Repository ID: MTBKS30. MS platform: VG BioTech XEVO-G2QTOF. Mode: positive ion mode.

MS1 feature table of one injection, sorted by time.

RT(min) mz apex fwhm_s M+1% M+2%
4.54 182.988 3.2e2 3 - -
4.54 211.165 3.3e2 0 - -
4.55 149.133 3.4e2 3 - -
4.56 777.263 4.4e2 1 31 -
4.56 433.111 5.3e2 1 - -
4.56 163.038 3.4e2 3 - -
4.57 141.958 3.5e2 0 - -
4.57 433.119 3.3e2 1 - -
4.57 650.227 5.9e2 2 - -
4.58 535.112 4.5e2 2 - -
4.58 649.213 6.2e2 1 - -
4.58 465.132 4.4e2 1 - -
4.58 130.010 3.3e2 1 - -
4.58 835.277 4.9e2 2 34 -
4.58 301.072 4.5e2 3 - -
4.59 128.951 6.8e2 1 - -
4.59 449.107 5.5e2 1 - -
4.60 705.238 3.4e2 2 33 -
4.61 835.285 4.3e2 1 - -
4.61 163.039 3.4e2 2 - -
4.62 834.269 5.8e2 1 - -
4.62 182.985 3.5e2 3 - -
4.62 836.297 3.3e2 1 - -
4.63 236.146 3.6e2 2 - -
4.63 625.163 3.5e2 2 - -
4.64 834.287 3.4e2 1 - -
4.64 449.099 3.3e2 2 - -
4.64 119.086 5.0e2 2 - -
4.64 163.036 3.1e2 1 - -
4.66 650.219 6.7e2 1 - -
4.66 169.978 5.8e2 11 - -
4.66 130.009 3.2e2 2 - -
4.67 450.107 3.5e2 1 - -
4.67 777.246 3.3e2 0 - -
4.67 125.098 3.2e2 1 - -
4.68 631.214 4.9e2 1 - -
4.68 650.214 5.1e2 2 - -
4.68 163.041 3.4e2 1 - -
4.68 186.956 4.4e2 2 - -
4.71 154.989 3.3e2 3 - -
4.72 834.276 5.1e2 1 - -
4.72 163.040 4.4e2 4 - -
4.72 158.003 5.1e2 5 - -
4.72 818.313 3.1e2 1 - -
4.73 169.977 5.6e2 1 - -
4.73 449.115 4.8e2 1 - -
4.73 834.263 3.7e2 2 - -
4.74 692.229 4.5e2 1 - -
4.74 171.993 3.7e2 4 - -
4.74 741.446 3.8e2 1 - -
4.75 633.226 5.5e2 1 - -
4.75 631.206 3.4e2 2 - -
4.75 692.240 5.6e2 3 - -
4.76 633.219 5.8e2 2 - -
4.76 632.200 7.5e2 1 - -
4.76 630.209 5.1e2 1 - -
4.76 583.216 3.2e2 1 - -
4.76 1035.536 3.0e2 2 - -
4.76 634.230 7.5e2 4 - -
4.77 110.020 8.0e2 7 - -
4.77 820.304 7.7e2 1 - -
4.77 821.281 5.2e2 2 23 -
4.77 630.189 4.2e2 1 - -
4.77 141.959 3.4e2 2 - -
4.77 169.980 3.6e2 1 - -
4.77 635.235 3.3e2 1 - -
4.77 820.267 7.2e2 1 - -
4.77 566.214 5.0e2 1 - -
4.78 182.986 3.2e2 3 - -
4.78 186.956 5.4e2 6 - -
4.78 169.977 5.1e2 2 - -
4.79 651.234 3.8e2 1 - -
4.79 128.953 4.2e2 2 - -
4.79 433.119 3.6e2 1 - -
4.80 130.965 4.8e2 1 - -
4.80 130.008 3.2e2 1 - -
4.81 662.237 4.9e2 2 27 -
4.82 761.261 7.7e2 1 38 20
4.82 662.251 6.4e2 1 - -
4.82 630.201 3.9e2 1 - -
4.82 761.244 3.8e2 1 - -
4.83 186.960 5.5e2 1 - -
4.83 835.301 4.5e2 1 38 -
4.83 154.989 3.6e2 4 - -
4.83 810.357 3.1e2 1 80 -
4.84 761.257 5.1e2 2 - -
4.84 153.128 3.2e2 1 - -
4.84 690.217 3.8e2 2 - -
4.84 836.294 3.1e2 1 - -
4.84 819.263 4.7e2 1 - -
4.84 820.274 4.0e2 1 - -
4.84 630.206 4.7e2 3 - -
4.85 171.991 3.1e2 0 - -
4.85 207.158 3.5e2 3 - -
4.85 158.002 6.9e2 1 - -
4.85 449.109 4.4e2 2 - -
4.85 182.984 3.2e2 4 - -
4.85 169.978 6.5e2 7 14 -
4.86 186.955 5.6e2 1 - -
4.86 186.958 5.6e2 2 - -
4.86 820.286 3.1e2 1 - -
4.87 835.280 4.3e2 1 - -
4.87 184.987 3.0e2 2 - -
4.87 650.235 3.6e2 1 - -
4.87 651.210 3.3e2 1 - -
4.87 820.275 3.0e2 1 - -
4.88 553.251 4.1e2 1 - -
4.88 818.305 4.4e2 1 - -
4.88 171.993 4.4e2 2 - -
4.91 553.251 3.5e2 0 - -
4.91 778.251 7.7e2 1 - -
4.91 545.202 4.5e2 2 - -
4.91 581.208 3.0e2 1 - -
4.91 428.204 5.7e2 2 - -
4.92 609.165 3.4e2 2 - -
4.92 581.198 5.0e2 1 - -
4.93 439.198 4.3e2 2 - -
4.93 171.993 3.1e2 4 - -
4.94 527.191 5.1e2 3 - -
4.94 191.144 5.5e2 3 - -
4.94 777.272 3.1e2 1 - -
4.94 834.265 3.2e2 1 - -
4.94 609.165 3.4e2 1 - -
4.94 130.008 3.2e2 2 - -
4.95 457.204 3.9e2 0 - -
4.95 818.283 3.6e2 1 - -
4.95 545.191 3.5e2 1 - -
4.95 511.193 4.1e2 1 - -
4.95 777.243 3.6e2 1 - -
4.95 511.197 3.7e2 3 46 -
4.96 182.986 3.3e2 3 - -
4.96 529.208 6.8e2 3 - -
4.96 581.212 3.0e2 1 - -
4.96 620.253 4.9e2 3 - -
4.96 186.957 6.3e2 1 - -
4.97 163.039 3.1e2 2 - -
4.97 128.951 6.1e2 4 - -
4.98 169.977 5.4e2 7 - -
4.98 834.275 3.9e2 3 - -
4.98 630.277 3.5e2 3 53 -
4.99 158.002 6.0e2 3 - -
4.99 154.989 3.3e2 2 - -
4.99 112.018 5.7e2 1 - -
4.99 169.973 4.2e2 1 - -
5.02 158.003 4.0e2 4 - -
5.02 110.020 7.3e2 3 - -
5.02 186.958 4.9e2 3 - -
5.03 198.149 3.0e2 1 - -
5.03 1033.549 3.2e2 2 - -
5.04 627.174 4.7e2 1 - -
5.05 589.143 3.3e2 1 - -
5.05 666.174 3.3e2 2 - -
5.06 1169.342 4.5e2 1 - -
5.06 627.146 4.2e2 1 - -
5.06 761.121 3.5e2 1 - -
5.06 1249.300 7.6e2 1 - -
5.06 648.175 4.8e2 1 - -
5.06 1251.294 3.4e2 1 - -
5.06 628.148 3.1e2 1 - -
5.07 1169.390 3.4e2 1 - -
5.07 726.374 6.7e2 1 - -
5.07 492.169 3.7e2 1 - -
5.07 547.203 4.4e2 1 - -
5.08 589.139 5.7e2 2 - -
5.08 511.179 4.9e2 1 - -
5.08 130.965 3.1e2 1 - -
5.08 763.112 4.0e2 1 - -
5.08 158.959 7.9e2 1 - -
5.08 666.190 5.2e2 4 - -
5.08 153.129 3.2e2 1 - -
5.08 720.104 3.2e2 2 - -
5.09 1152.335 6.0e2 2 - -
5.09 441.305 3.2e2 1 - -
5.09 1249.335 5.9e2 1 - -
5.09 169.980 3.3e2 1 - -
5.09 1170.367 5.5e2 3 43 30
5.09 666.176 5.4e2 1 - -
5.09 633.226 6.2e2 1 - -
5.09 589.141 4.6e2 1 - -
5.09 441.299 6.0e2 2 - -
5.09 763.132 4.8e2 1 - -
5.09 492.176 3.7e2 1 - -
5.10 627.149 5.9e2 1 - -
5.10 610.151 6.5e2 3 - -
5.10 634.225 6.2e2 1 - -
5.10 719.096 3.1e2 1 - -
5.10 511.192 6.7e2 2 - -
5.10 481.185 5.4e2 1 - -
5.10 648.171 3.9e2 1 - -
5.10 737.108 3.2e2 1 - -
5.10 1151.334 7.8e2 1 - -
5.11 191.145 4.4e2 1 - -
5.11 761.108 3.0e2 2 - -
5.11 1169.339 6.0e2 0 - -
5.11 610.146 4.2e2 2 - -
5.11 634.238 3.8e2 1 - -
5.11 613.203 4.0e2 2 - -
5.11 1170.345 3.3e2 1 - -
5.12 763.129 5.7e2 1 - -
5.12 1256.359 5.0e2 1 - -
5.12 441.299 3.4e2 1 - -
5.12 589.130 4.5e2 0 - -
5.12 595.183 3.2e2 1 - -
5.12 128.950 3.6e2 3 - -
5.12 1249.290 3.6e2 1 - -
5.12 188.957 3.0e2 1 - -
5.12 186.954 3.5e2 1 - -
5.13 610.155 3.6e2 1 - -
5.13 761.121 3.4e2 1 - -
5.13 497.218 3.4e2 1 - -
5.14 614.199 6.1e2 3 - -
5.14 763.117 3.4e2 1 - -
5.14 589.144 3.9e2 1 51 -
5.14 741.454 3.5e2 1 - -
5.15 528.201 6.7e2 1 - -
5.15 254.154 5.4e2 2 - -
5.15 609.164 7.7e2 1 - -
5.16 741.442 3.7e2 2 - -
5.16 463.176 3.3e2 1 - -
5.16 482.200 4.8e2 1 - -
5.16 550.220 3.7e2 1 - -
5.16 610.161 3.3e2 1 - -
5.16 818.289 3.2e2 1 - -
5.16 614.192 3.9e2 1 - -
5.17 633.217 6.5e2 1 - -
5.17 493.186 3.6e2 1 - -
5.17 818.272 3.9e2 2 - -
5.17 565.211 3.2e2 1 - -
5.17 1018.385 6.9e2 1 - -
5.17 169.977 4.6e2 1 - -
5.17 128.951 3.6e2 7 - -
5.17 1017.330 7.4e2 1 40 -
5.17 663.112 4.3e2 2 - -
5.18 112.019 4.2e2 1 - -
5.18 643.187 4.0e2 1 - -
5.18 1115.316 4.7e2 1 91 -
5.18 1019.375 3.2e2 1 - -
5.18 625.179 3.8e2 1 - -
5.18 1116.337 3.3e2 1 - -
5.19 625.164 4.3e2 1 - -
5.19 550.210 4.3e2 1 36 -
5.19 613.189 3.2e2 1 - -
5.19 463.178 5.7e2 3 - -
5.19 643.187 3.6e2 2 - -
5.19 663.118 3.2e2 2 - -
5.19 1115.332 4.8e2 1 - -
5.19 761.128 4.4e2 1 25 104
5.19 610.153 3.1e2 1 - -
5.19 1115.302 4.1e2 1 - -
5.19 724.354 3.4e2 2 - -
5.20 1019.373 3.8e2 0 - -
5.20 527.182 3.4e2 3 49 -
5.20 818.267 3.6e2 2 - -
5.22 130.966 5.1e2 4 - -
5.23 110.020 5.4e2 3 - -
5.23 158.003 4.8e2 1 - -
5.23 184.984 3.2e2 1 - -
5.23 723.350 7.1e2 3 - -
5.24 186.956 3.8e2 3 - -
5.24 112.019 3.8e2 3 - -
5.24 1017.358 5.4e2 1 - -
5.24 741.457 5.2e2 1 - -
5.24 762.259 8.6e2 1 - -
5.24 169.977 4.0e2 1 - -
5.24 643.194 3.8e2 1 - -
5.25 741.445 8.3e2 2 - -
5.25 163.040 3.1e2 2 - -
5.25 888.519 4.2e2 1 58 -
5.25 1018.370 3.8e2 2 - -
5.26 887.531 5.2e2 1 - -
5.26 527.189 4.5e2 1 - -
5.26 112.016 4.0e2 1 - -
5.27 1017.352 6.2e2 2 62 31
5.27 597.219 5.4e2 1 - -
5.27 642.179 5.2e2 1 - -
5.27 763.269 3.8e2 2 - -
5.27 512.211 3.6e2 1 - -
5.28 598.200 4.4e2 2 51 -
5.28 494.185 8.1e2 1 - -
5.28 112.017 3.0e2 2 - -
5.28 157.121 3.1e2 1 - -
5.29 1117.355 3.7e2 1 - -
5.29 793.100 3.5e2 2 - -
5.29 632.176 3.3e2 1 - -
5.29 761.286 3.3e2 1 - -
5.29 491.163 3.4e2 1 - -
5.29 748.139 3.2e2 1 - -
5.30 595.195 3.4e2 1 - -
5.30 527.191 3.4e2 1 - -
5.30 597.198 8.2e2 2 - -
5.31 475.175 6.0e2 2 - -
5.31 595.179 3.5e2 1 - -
5.31 169.977 3.2e2 1 - -
5.31 749.117 4.8e2 1 - -
5.31 1039.405 4.5e2 1 - -
5.31 745.132 3.8e2 1 - -
5.31 1140.394 4.9e2 2 - -
5.31 467.188 4.4e2 1 37 -
5.31 155.104 3.8e2 1 - -
5.32 1219.329 4.3e2 1 38 -
5.32 449.195 5.4e2 1 - -
5.32 747.136 7.0e2 3 - -
5.32 749.130 4.7e2 1 - -
5.32 1039.424 3.3e2 1 - -
5.32 1120.343 4.9e2 2 - -
5.32 1218.301 4.6e2 2 61 25
5.33 703.101 3.2e2 1 - -
5.33 1039.389 5.1e2 2 - -
5.33 467.185 3.6e2 1 - -
5.33 475.164 3.3e2 1 - -
5.33 565.210 3.2e2 3 - -
5.33 495.194 5.4e2 4 - -
5.33 466.200 7.3e2 2 - -
5.33 467.168 4.6e2 2 - -
5.33 1121.360 3.3e2 1 - -
5.34 510.175 5.5e2 1 - -
5.34 745.142 3.7e2 2 - -
5.34 449.200 3.4e2 2 - -
5.34 749.125 5.5e2 2 37 -
5.34 510.194 3.8e2 1 - -
5.34 528.219 3.5e2 1 - -
5.35 509.197 3.5e2 2 - -
5.35 1139.395 6.3e2 1 - -
5.35 513.215 5.4e2 0 - -
5.35 1139.325 3.9e2 1 - -
5.35 454.269 4.5e2 3 - -
5.35 749.147 3.1e2 1 - -
5.36 747.148 5.4e2 1 - -
5.36 738.359 4.7e2 1 - -
5.36 725.371 8.3e2 1 - -
5.36 630.264 8.1e2 1 - -
5.36 631.276 3.2e2 1 - -
5.36 650.179 3.1e2 1 - -
5.36 745.133 4.0e2 1 - -
5.36 423.284 3.7e2 2 - -
5.37 484.202 8.2e2 2 - -
5.37 725.377 8.3e2 3 - -
5.37 738.332 4.2e2 1 - -
5.37 130.965 3.6e2 1 - -
5.37 726.369 3.4e2 2 - -
5.37 650.191 5.5e2 1 31 -
5.37 646.268 3.5e2 2 - -
5.38 441.301 8.1e2 2 - -
5.38 423.290 3.1e2 1 - -
5.38 725.389 4.6e2 1 - -
5.38 646.283 3.2e2 1 - -
5.38 628.258 3.8e2 2 - -
5.38 749.138 3.6e2 1 - -
5.38 607.154 3.4e2 1 - -
5.38 630.271 3.1e2 1 - -
5.39 466.197 4.2e2 1 - -
5.39 167.142 4.3e2 3 - -
5.39 611.171 6.8e2 2 - -
5.39 167.146 3.4e2 2 - -
5.39 650.199 3.7e2 1 - -
5.40 610.161 6.2e2 1 - -
5.40 483.214 4.3e2 1 - -
5.40 494.184 3.9e2 1 - -
5.40 185.151 3.9e2 1 - -
5.40 610.182 3.9e2 1 - -
5.40 185.154 5.3e2 3 - -
5.41 579.191 5.0e2 1 - -
5.41 553.252 4.5e2 2 52 -
5.42 155.107 3.9e2 3 - -
5.42 130.009 3.3e2 1 - -
5.43 169.980 5.2e2 1 - -
5.43 130.966 5.7e2 1 - -
5.43 112.018 6.6e2 4 - -
5.43 549.215 4.9e2 2 - -
5.44 510.195 4.8e2 1 - -
5.44 186.957 4.1e2 3 - -
5.44 545.199 4.4e2 2 - -
5.44 567.213 5.0e2 2 - -
5.44 545.210 4.0e2 2 - -
5.44 158.003 3.7e2 3 - -
5.45 511.191 4.0e2 1 - -
5.45 591.167 5.7e2 1 - -
5.45 579.184 5.4e2 1 - -
5.45 481.221 4.6e2 1 - -
5.46 607.168 5.6e2 2 - -
5.46 137.134 3.8e2 1 - -
5.46 487.193 3.5e2 1 - -
5.46 128.951 3.9e2 3 - -
5.46 511.198 4.5e2 2 - -
5.46 137.131 3.6e2 1 - -
5.47 639.194 5.1e2 3 28 -
5.47 169.977 4.7e2 1 - -
5.47 609.158 4.5e2 1 - -
5.47 366.027 3.3e2 2 - -
5.47 158.002 4.3e2 3 - -
5.48 591.164 6.2e2 2 - -
5.48 608.155 3.6e2 1 - -
5.48 487.189 3.1e2 1 - -
5.48 110.020 6.2e2 2 - -
5.48 185.154 4.8e2 1 - -
5.48 169.978 3.6e2 3 - -
5.48 155.107 3.4e2 1 - -
5.49 593.169 6.4e2 1 - -
5.50 169.974 3.8e2 1 - -
5.50 608.155 3.1e2 4 - -
